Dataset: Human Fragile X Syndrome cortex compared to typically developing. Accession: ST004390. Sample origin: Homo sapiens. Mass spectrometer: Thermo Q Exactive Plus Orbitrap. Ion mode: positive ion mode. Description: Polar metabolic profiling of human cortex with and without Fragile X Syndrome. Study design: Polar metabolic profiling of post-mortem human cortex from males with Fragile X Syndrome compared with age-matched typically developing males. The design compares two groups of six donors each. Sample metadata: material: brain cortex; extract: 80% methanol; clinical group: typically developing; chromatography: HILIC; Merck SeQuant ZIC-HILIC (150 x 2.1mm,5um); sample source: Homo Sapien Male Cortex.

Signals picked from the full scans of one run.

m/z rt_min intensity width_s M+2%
118.123 6.95 1.7e5 22 -
269.211 6.95 1.1e5 154 -
165.049 6.95 1.1e5 42 -
252.048 6.95 9.3e4 20 -
261.144 6.97 3.2e5 37 -
212.212 6.97 2.6e5 53 -
175.054 6.97 7.6e4 33 -
294.181 6.97 7.1e4 9 -
116.085 6.99 3.2e5 9 -
341.182 6.99 2.4e5 36 -
204.063 6.99 1.6e5 13 -
304.150 6.99 1.3e5 17 -
219.134 6.99 9.8e4 22 -
171.100 6.99 9.3e4 94 -
109.065 6.99 8.8e4 12 -
434.177 6.99 7.9e4 12 -
240.095 7.02 4.8e5 19 -
226.045 7.02 4.6e5 22 -
245.077 7.02 1.1e5 19 -
232.170 7.02 8.9e4 24 -
175.131 7.02 5.1e4 12 -
118.065 7.04 5.2e5 17 -
119.086 7.04 5.1e5 9 -
252.095 7.04 1.7e5 24 -
158.165 7.04 1.4e5 64 -
256.069 7.04 1.3e5 19 -
103.055 7.04 1.2e5 24 -
117.077 7.04 1.2e5 7 -
246.040 7.04 1.1e5 13 -
196.118 7.04 7.9e4 13 -
159.157 7.04 6.8e4 12 -
114.069 7.04 6.5e4 13 -
115.050 7.07 3.1e5 14 -
121.065 7.07 2.8e5 16 -
112.112 7.07 2.7e5 133 -
371.113 7.07 2.6e5 17 -
201.087 7.07 2.5e5 27 -
133.061 7.07 2.2e5 16 -
253.129 7.07 1.6e5 17 -
137.060 7.07 1.4e5 19 -
